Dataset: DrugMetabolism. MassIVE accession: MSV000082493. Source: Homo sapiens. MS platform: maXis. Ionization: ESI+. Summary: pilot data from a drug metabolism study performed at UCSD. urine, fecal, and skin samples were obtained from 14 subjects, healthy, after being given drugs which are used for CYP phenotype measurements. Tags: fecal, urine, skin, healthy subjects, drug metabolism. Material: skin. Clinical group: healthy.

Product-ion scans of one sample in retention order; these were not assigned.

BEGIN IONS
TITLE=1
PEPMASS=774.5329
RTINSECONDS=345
89.055 59
117.087 15
124.077 12
133.083 100
155.097 24
177.111 91
199.124 42
221.138 73
243.151 45
265.165 46
287.177 16
309.191 20
341.342 26
385.369 16
END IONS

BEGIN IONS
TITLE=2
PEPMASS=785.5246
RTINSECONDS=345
89.055 67
117.087 19
133.083 100
144.074 36
166.088 41
177.111 72
188.102 41
210.116 37
221.138 29
232.129 31
254.141 31
276.155 24
341.342 22
785.524 81
END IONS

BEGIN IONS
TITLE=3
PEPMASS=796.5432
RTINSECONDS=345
89.055 53
117.088 14
124.077 13
133.083 100
155.097 18
177.110 81
199.124 23
221.138 48
243.151 27
265.165 30
341.342 19
385.368 13
794.037 21
794.538 20
END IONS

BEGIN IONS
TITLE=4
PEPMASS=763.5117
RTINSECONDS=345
89.055 65
133.083 100
144.074 41
166.088 49
177.111 77
188.102 43
210.116 33
221.137 31
232.129 37
254.142 30
276.157 29
377.214 24
380.285 25
763.512 83
END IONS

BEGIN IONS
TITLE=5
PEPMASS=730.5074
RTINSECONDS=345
89.055 56
117.087 12
124.078 14
133.083 100
146.091 13
155.097 26
177.111 89
199.124 36
221.138 57
243.151 33
265.165 29
309.192 12
341.342 16
604.366 10
END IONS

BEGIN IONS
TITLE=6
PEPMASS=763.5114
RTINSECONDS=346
89.055 69
133.083 100
144.074 29
166.088 41
177.110 72
188.101 40
210.116 32
221.138 32
232.128 35
254.143 30
276.156 27
336.257 20
341.342 25
763.511 78
END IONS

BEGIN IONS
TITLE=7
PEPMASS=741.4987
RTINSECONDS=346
89.055 70
133.083 100
144.074 34
166.088 51
177.110 75
188.102 41
210.115 38
221.137 32
232.128 42
254.142 34
276.155 26
358.270 24
377.215 22
741.499 72
END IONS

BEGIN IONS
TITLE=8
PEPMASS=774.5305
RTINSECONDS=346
89.055 68
117.087 17
124.078 15
133.083 100
155.097 20
177.111 83
199.124 26
221.137 49
243.151 32
265.164 30
341.342 18
741.498 14
772.024 20
772.529 16
END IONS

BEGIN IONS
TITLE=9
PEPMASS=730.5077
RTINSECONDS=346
89.055 60
117.087 15
124.078 14
133.083 100
155.097 27
177.111 98
199.125 44
221.138 73
243.151 45
265.165 42
287.178 14
309.192 16
341.342 21
604.367 14
END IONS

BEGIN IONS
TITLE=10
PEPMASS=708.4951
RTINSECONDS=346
87.039 11
89.055 58
117.087 11
124.077 16
133.083 100
146.092 11
155.097 27
177.110 86
199.125 34
221.138 52
243.151 32
265.164 27
341.343 14
582.353 10
END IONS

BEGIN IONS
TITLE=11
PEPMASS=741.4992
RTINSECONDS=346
89.055 68
133.083 100
144.075 29
166.088 44
177.110 75
188.102 40
210.115 29
221.138 29
232.129 36
254.143 28
276.156 27
336.259 22
341.343 22
741.498 65
END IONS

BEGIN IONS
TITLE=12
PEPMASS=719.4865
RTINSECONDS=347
89.055 85
133.083 100
144.074 39
166.088 51
177.110 80
188.102 53
210.115 46
221.138 31
232.129 45
254.142 49
276.156 34
336.258 27
358.271 26
719.487 76
END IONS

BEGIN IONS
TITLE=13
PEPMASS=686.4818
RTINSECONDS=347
89.055 65
117.088 12
124.077 17
133.083 100
146.092 12
155.097 32
177.111 98
199.124 44
221.138 67
243.152 41
265.164 35
309.191 12
341.343 16
560.342 11
END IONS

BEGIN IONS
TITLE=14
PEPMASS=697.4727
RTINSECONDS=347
89.055 82
133.083 100
144.074 40
166.088 58
177.110 71
188.102 61
210.115 46
221.138 29
232.129 44
254.143 42
276.155 28
377.215 27
571.332 29
697.473 76
END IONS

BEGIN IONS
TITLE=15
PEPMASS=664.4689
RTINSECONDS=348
87.039 10
89.055 64
102.063 11
117.087 12
124.078 18
133.083 100
146.092 12
155.097 35
177.111 93
199.125 42
221.138 57
243.151 30
265.164 23
341.343 13
END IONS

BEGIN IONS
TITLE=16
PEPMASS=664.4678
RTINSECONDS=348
89.055 65
117.087 12
124.077 15
133.083 100
146.091 13
155.097 34
177.110 98
199.124 47
221.137 67
243.151 40
265.164 32
309.191 11
341.341 14
538.328 11
END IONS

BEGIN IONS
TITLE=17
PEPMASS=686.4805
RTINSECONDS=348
87.039 10
89.055 66
117.087 12
124.077 16
133.083 100
146.091 13
155.097 31
177.110 88
199.124 38
221.137 57
243.151 31
265.164 27
341.343 15
560.340 11
END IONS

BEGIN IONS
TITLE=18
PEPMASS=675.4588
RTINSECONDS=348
89.055 76
133.083 100
144.074 35
166.088 64
177.110 65
188.102 49
210.115 44
221.137 24
232.129 39
254.142 41
276.155 29
377.215 24
549.319 26
675.458 55
END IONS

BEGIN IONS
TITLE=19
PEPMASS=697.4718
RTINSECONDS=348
89.055 74
133.083 100
144.074 35
166.088 44
177.111 75
188.102 41
210.116 37
221.137 27
232.129 36
254.142 32
276.156 24
336.257 20
358.272 20
697.472 61
END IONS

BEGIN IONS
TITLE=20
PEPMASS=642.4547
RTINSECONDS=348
87.039 12
89.055 63
102.063 11
117.087 10
124.077 18
133.083 100
146.091 12
155.097 32
177.110 86
199.124 37
221.137 46
243.151 26
265.164 20
341.342 10
END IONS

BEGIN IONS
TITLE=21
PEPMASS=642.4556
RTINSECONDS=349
89.055 64
117.087 10
124.078 15
133.083 100
146.091 10
155.097 35
177.111 97
199.124 47
221.138 61
243.151 33
265.165 27
309.191 10
341.342 12
516.315 12
END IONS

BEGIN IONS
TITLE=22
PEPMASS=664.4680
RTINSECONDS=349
87.039 9
89.055 63
117.087 10
124.077 16
133.083 100
146.091 12
155.097 33
177.111 84
199.124 37
221.138 53
243.151 28
265.165 24
341.342 11
538.329 8
END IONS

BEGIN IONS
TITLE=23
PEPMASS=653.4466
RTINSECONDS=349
89.055 79
133.083 100
144.074 42
166.088 59
177.110 66
188.102 55
210.116 46
221.138 28
232.128 47
254.141 47
276.156 23
377.214 24
527.305 32
653.446 56
END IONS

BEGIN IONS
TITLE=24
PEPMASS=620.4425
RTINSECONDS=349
85.096 10
87.039 9
89.055 72
102.063 13
124.077 20
133.083 100
146.091 13
155.097 34
177.110 89
199.124 37
221.138 48
243.151 22
265.165 17
494.303 9
END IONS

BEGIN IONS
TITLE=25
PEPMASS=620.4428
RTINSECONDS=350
89.055 61
102.064 10
117.088 9
124.078 15
133.083 100
146.092 10
155.097 36
177.111 95
199.125 48
221.138 60
243.152 31
265.165 24
341.342 10
494.302 12
END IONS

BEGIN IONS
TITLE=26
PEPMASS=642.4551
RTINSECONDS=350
87.039 10
89.055 62
102.063 10
124.077 15
133.083 100
146.092 11
155.097 35
177.110 93
199.124 40
221.138 56
243.151 28
265.165 22
341.342 10
516.316 10
END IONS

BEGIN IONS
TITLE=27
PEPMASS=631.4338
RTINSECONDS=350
89.055 88
133.083 100
144.074 46
166.088 65
177.111 72
188.102 68
210.115 49
221.138 23
232.129 44
254.143 40
276.156 27
377.215 24
505.293 33
631.434 49
END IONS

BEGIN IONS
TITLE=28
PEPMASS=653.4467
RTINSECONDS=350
89.055 75
133.083 100
144.074 34
166.088 44
177.110 66
188.102 42
210.116 37
221.138 25
232.128 34
254.144 30
276.155 17
358.269 16
527.305 18
653.447 35
END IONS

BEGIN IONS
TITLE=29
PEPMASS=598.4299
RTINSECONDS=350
85.096 9
87.039 8
89.055 65
102.063 13
124.078 20
133.083 100
146.091 13
155.097 32
177.111 77
199.124 34
221.138 38
243.152 17
265.165 15
472.290 8
END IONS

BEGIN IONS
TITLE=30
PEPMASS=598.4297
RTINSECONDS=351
85.096 9
89.055 64
102.064 11
124.078 16
133.083 100
146.091 12
155.097 39
177.111 91
199.124 42
221.138 54
243.151 28
265.165 21
341.342 8
472.290 11
END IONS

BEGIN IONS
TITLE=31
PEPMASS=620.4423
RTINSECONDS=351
85.096 9
89.055 66
102.063 12
117.087 10
124.077 19
133.083 100
146.092 12
155.097 38
177.111 91
199.124 35
221.138 49
243.152 24
265.165 19
494.302 10
END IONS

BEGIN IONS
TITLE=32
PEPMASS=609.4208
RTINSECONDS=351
89.055 91
133.083 100
144.075 49
166.088 63
177.110 60
188.102 66
210.115 49
221.138 28
232.129 50
254.142 41
276.156 22
377.215 24
483.280 36
609.420 40
END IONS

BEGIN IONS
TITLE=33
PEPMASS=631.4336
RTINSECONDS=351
89.055 89
133.083 100
144.075 43
166.088 49
177.111 67
188.102 52
210.116 38
221.138 35
232.129 42
254.142 34
276.156 21
336.257 22
505.293 28
631.436 35
END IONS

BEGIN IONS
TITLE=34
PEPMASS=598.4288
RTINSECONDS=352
85.096 9
87.039 8
89.055 67
102.064 12
124.077 18
133.083 100
146.092 11
155.097 34
177.110 83
199.124 34
221.138 45
243.151 22
265.164 15
472.290 10
END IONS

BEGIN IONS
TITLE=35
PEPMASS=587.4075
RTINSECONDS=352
89.055 93
133.083 100
144.074 53
166.088 69
177.110 58
188.102 69
210.115 61
232.129 49
254.143 34
276.156 25
336.258 22
377.215 23
461.267 41
587.406 39
END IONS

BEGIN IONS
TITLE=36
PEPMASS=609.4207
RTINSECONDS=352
89.055 75
133.083 100
144.074 38
166.088 51
177.110 65
188.102 46
210.115 48
221.138 32
232.129 39
254.142 30
276.155 21
377.214 24
483.281 28
609.419 35
END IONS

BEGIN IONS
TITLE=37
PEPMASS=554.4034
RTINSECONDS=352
80.049 9
85.096 8
89.055 71
102.064 12
124.078 20
133.083 100
146.091 11
155.097 37
177.111 80
199.124 31
221.138 35
243.151 14
265.165 10
428.262 7
END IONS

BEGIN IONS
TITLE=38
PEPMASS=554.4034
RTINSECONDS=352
80.049 7
85.096 11
89.055 68
102.063 15
124.077 15
133.083 100
146.092 14
155.097 42
177.111 91
199.124 39
221.138 43
243.151 18
265.165 14
428.262 9
END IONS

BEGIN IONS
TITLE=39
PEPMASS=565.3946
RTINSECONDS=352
85.096 23
89.055 100
133.083 94
144.074 57
166.088 70
177.111 57
188.102 79
210.116 54
221.138 26
232.129 44
254.143 32
439.253 36
439.753 22
565.394 29
END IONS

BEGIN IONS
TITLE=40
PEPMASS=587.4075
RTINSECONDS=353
89.055 84
133.083 100
144.075 40
166.088 59
177.111 59
188.102 59
210.115 40
221.138 27
232.129 42
254.142 29
276.157 21
336.258 18
461.267 32
587.409 29
END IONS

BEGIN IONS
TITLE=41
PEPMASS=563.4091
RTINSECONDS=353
85.096 19
89.055 91
133.083 100
144.075 44
166.088 70
177.110 65
188.102 71
210.115 52
221.138 23
232.129 38
254.142 30
336.258 18
377.215 18
439.254 35
END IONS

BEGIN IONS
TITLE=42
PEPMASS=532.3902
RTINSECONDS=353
85.096 8
87.039 8
89.055 67
102.063 14
124.078 17
133.083 100
146.091 13
155.097 40
177.111 88
199.125 38
221.138 40
243.151 15
265.164 11
406.250 11
END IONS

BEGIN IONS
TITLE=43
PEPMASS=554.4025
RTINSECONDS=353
80.049 9
85.096 10
89.055 75
102.063 16
124.077 18
133.083 100
146.091 12
155.097 37
177.111 83
199.124 32
221.138 36
243.151 14
265.165 11
428.264 10
END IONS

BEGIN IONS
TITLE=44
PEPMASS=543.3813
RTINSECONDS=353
85.096 17
89.055 100
133.083 93
144.074 58
166.088 69
177.111 60
188.102 69
210.115 51
221.137 21
232.129 35
254.142 27
377.215 20
417.241 48
543.380 26
END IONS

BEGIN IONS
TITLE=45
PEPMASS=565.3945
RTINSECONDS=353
85.096 20
89.055 98
133.083 100
144.075 47
166.088 74
177.111 63
188.102 61
210.116 49
221.137 21
232.128 41
254.141 30
276.155 22
439.253 37
565.394 26
END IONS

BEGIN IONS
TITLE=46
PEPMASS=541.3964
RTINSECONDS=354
85.096 23
89.055 100
133.083 90
144.074 47
166.088 70
177.111 61
188.102 69
210.115 49
221.138 22
232.129 45
254.143 27
377.214 22
417.240 42
539.338 17
END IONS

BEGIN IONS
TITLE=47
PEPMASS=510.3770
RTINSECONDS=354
80.049 10
85.096 11
89.055 72
102.063 18
124.077 20
133.083 100
146.091 14
155.097 41
177.111 84
199.124 35
221.138 32
243.150 11
265.164 8
384.236 9
END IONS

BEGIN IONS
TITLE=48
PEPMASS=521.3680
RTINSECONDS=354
85.096 29
89.055 98
133.083 100
144.074 50
166.088 75
177.110 61
188.102 79
210.115 48
221.137 24
232.129 34
254.143 27
377.215 18
395.227 44
395.729 20
END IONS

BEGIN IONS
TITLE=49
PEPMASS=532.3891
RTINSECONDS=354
80.049 7
85.097 8
89.055 76
102.063 15
124.077 21
133.083 100
146.091 11
155.097 33
177.110 77
199.124 29
221.138 32
243.150 9
265.163 9
406.248 8
END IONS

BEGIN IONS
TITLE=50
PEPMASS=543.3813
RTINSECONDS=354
89.055 100
133.083 90
144.074 40
166.088 66
177.111 59
188.102 56
210.115 43
221.138 18
232.129 35
254.143 21
377.216 19
417.241 31
417.743 21
543.381 18
END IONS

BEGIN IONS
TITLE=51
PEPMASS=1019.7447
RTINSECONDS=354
89.055 29
117.087 10
133.083 56
161.115 7
175.095 7
177.110 44
221.137 18
265.164 11
309.192 9
341.342 21
353.216 8
385.368 16
397.243 7
1019.745 100
END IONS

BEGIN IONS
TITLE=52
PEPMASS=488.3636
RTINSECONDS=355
80.050 9
85.096 11
89.055 73
102.063 16
124.077 21
133.083 100
146.091 12
155.097 42
177.111 78
199.124 29
221.137 30
243.152 11
265.165 9
362.223 10
END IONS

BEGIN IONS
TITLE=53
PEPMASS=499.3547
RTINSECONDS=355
85.096 19
89.055 100
133.083 90
144.074 54
166.088 77
177.110 54
188.102 56
210.116 33
221.138 24
232.129 24
254.142 19
373.212 37
377.214 17
481.263 18
END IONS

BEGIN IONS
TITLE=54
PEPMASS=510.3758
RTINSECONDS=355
80.049 9
85.096 10
87.039 8
89.055 73
102.064 18
124.077 17
133.083 100
146.091 12
155.097 36
177.110 80
199.125 22
221.137 29
243.151 9
384.236 7
END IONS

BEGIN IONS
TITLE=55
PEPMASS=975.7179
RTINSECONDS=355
89.055 25
117.087 7
133.083 47
175.094 6
177.110 34
221.138 13
253.289 6
265.164 8
297.315 6
309.190 7
341.342 14
353.216 6
385.368 14
975.718 100
END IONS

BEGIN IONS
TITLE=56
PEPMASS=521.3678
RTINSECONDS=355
85.095 16
89.055 100
133.083 87
144.074 55
166.088 57
177.110 53
188.101 58
199.124 15
210.116 37
221.136 18
232.129 25
254.141 17
377.215 15
395.227 27
END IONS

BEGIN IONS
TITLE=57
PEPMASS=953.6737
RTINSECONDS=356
949.721 2
950.726 1
953.674 100
END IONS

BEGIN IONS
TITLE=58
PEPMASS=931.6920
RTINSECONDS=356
89.054 26
117.087 8
133.083 50
175.095 5
177.110 37
221.137 16
265.164 10
297.316 6
309.190 8
341.342 18
353.218 6
385.368 13
397.244 6
931.692 100
END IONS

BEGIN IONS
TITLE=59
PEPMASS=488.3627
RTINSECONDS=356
80.049 10
85.096 10
89.055 72
102.063 18
124.077 21
133.083 100
146.091 11
155.097 31
168.104 7
177.110 55
199.125 20
221.137 27
243.153 7
362.225 8
END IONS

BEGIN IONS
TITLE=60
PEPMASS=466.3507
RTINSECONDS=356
80.049 8
85.096 10
89.055 78
102.063 17
124.077 22
133.083 100
146.091 11
155.097 30
177.110 60
199.124 16
221.138 21
243.151 6
340.209 9
459.282 6
END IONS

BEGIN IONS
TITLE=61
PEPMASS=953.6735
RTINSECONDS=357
949.719 2
950.724 1
953.674 100
END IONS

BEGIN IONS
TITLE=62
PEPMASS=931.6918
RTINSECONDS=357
89.055 28
117.087 9
131.067 5
133.083 59
177.110 39
221.137 15
253.289 7
265.164 8
297.315 5
309.192 8
341.342 19
353.219 6
385.369 15
931.691 100
END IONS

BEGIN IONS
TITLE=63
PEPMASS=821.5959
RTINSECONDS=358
817.641 1
821.595 100
END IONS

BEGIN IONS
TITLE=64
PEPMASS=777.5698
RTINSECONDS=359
773.615 1
777.570 100
END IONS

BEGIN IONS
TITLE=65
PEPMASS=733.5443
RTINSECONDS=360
733.544 100
END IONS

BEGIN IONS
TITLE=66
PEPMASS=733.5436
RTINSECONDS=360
733.544 100
END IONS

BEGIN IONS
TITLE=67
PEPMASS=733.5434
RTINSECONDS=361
730.596 1
733.543 100
END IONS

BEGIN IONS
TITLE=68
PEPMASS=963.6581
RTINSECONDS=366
227.200 2
228.202 1
309.278 1
959.710 2
961.720 1
963.658 100
END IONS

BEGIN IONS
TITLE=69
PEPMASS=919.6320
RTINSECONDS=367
227.200 1
228.205 1
309.277 1
719.455 1
915.677 1
916.678 1
917.694 1
919.632 100
END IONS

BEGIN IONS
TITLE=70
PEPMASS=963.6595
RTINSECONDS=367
227.201 2
228.204 1
959.704 1
960.704 1
961.713 1
963.657 100
END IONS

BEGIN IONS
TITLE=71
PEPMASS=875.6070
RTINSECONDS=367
117.086 1
133.084 1
177.109 1
227.200 2
228.206 1
309.282 1
451.352 1
469.362 1
675.440 1
871.653 1
872.641 1
873.661 1
874.099 1
875.606 100
END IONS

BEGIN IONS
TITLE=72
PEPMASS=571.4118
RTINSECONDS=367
81.025 66
89.055 17
115.109 94
117.088 32
133.083 35
173.151 100
174.154 19
177.110 22
185.133 67
214.157 51
231.198 43
280.264 25
493.412 33
569.430 30
END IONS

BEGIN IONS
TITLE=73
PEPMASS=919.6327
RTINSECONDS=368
227.201 1
719.453 1
915.684 1
916.686 1
917.687 1
919.632 100
END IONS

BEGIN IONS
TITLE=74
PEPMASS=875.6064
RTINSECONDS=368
133.081 1
227.200 2
309.279 1
873.664 1
875.606 100
END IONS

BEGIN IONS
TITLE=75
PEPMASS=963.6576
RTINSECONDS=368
171.136 1
177.112 1
199.167 1
227.200 3
763.481 1
876.581 1
943.688 1
959.698 1
960.690 1
961.649 1
961.704 1
963.657 100
END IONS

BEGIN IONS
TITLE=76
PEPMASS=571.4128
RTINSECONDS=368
81.026 25
117.088 50
173.151 100
174.154 21
185.132 46
214.154 58
215.157 18
231.192 24
243.177 27
272.198 23
371.243 17
493.425 24
494.421 17
569.432 43
END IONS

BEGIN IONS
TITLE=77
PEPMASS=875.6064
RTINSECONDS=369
227.199 1
871.662 1
872.660 1
873.662 1
875.606 100
END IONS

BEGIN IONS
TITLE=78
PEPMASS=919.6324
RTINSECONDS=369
227.199 1
915.677 2
916.681 1
917.684 1
919.632 100
END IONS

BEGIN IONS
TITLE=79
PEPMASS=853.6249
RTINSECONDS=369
89.055 3
133.083 7
145.084 3
177.110 2
189.113 3
199.168 8
227.200 100
228.204 14
255.232 4
271.224 3
327.255 2
853.624 9
END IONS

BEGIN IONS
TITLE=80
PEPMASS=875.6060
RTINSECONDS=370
227.200 1
871.648 1
875.607 100
END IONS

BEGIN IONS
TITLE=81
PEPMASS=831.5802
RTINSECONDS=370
227.199 1
228.204 1
831.580 100
END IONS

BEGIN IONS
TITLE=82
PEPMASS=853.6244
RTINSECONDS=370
133.083 7
145.084 3
177.110 4
199.168 10
227.199 100
228.203 19
233.140 2
255.234 9
271.225 3
283.262 5
359.277 3
371.282 2
851.564 2
853.624 11
END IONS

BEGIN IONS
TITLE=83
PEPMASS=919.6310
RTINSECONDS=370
133.083 1
171.136 1
227.197 2
228.201 1
256.238 1
832.540 1
915.685 1
916.687 1
917.688 2
919.631 100
END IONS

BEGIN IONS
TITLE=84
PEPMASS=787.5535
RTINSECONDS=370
117.087 1
133.083 1
177.109 1
221.138 1
227.198 1
783.532 1
783.592 1
783.876 2
784.206 1
784.545 1
785.527 2
785.609 2
786.039 3
787.553 100
END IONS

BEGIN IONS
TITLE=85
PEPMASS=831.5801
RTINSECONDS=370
227.201 1
831.581 100
END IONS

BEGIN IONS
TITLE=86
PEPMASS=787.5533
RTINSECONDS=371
133.083 1
177.113 1
227.199 1
255.238 1
587.379 1
783.539 1
783.876 1
784.202 1
784.546 1
784.597 1
785.529 1
785.614 1
786.036 2
787.554 100
END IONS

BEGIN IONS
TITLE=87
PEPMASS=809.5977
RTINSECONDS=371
89.055 2
133.083 7
145.082 2
177.110 3
189.111 2
199.170 7
227.201 100
228.204 16
255.231 7
327.257 3
808.047 2
809.596 10
END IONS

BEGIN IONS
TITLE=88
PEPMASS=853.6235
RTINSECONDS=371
133.083 8
177.109 5
189.113 3
199.167 11
227.200 100
228.203 16
255.230 9
256.237 3
283.266 10
327.262 3
359.281 3
766.502 2
852.072 3
853.622 10
END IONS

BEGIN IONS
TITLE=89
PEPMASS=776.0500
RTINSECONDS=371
117.088 92
175.131 67
186.120 81
227.200 43
233.174 53
244.165 80
273.187 100
302.207 52
389.251 58
447.296 45
505.335 60
563.376 44
621.417 43
679.459 45
END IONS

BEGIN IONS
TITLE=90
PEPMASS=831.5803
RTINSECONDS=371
227.201 1
827.628 1
831.580 100
END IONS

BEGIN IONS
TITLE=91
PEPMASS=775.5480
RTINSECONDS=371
115.072 35
117.088 69
157.120 59
175.132 64
186.122 78
215.143 100
244.164 40
273.187 59
302.207 56
389.252 38
447.291 46
505.335 59
563.375 52
621.419 36
END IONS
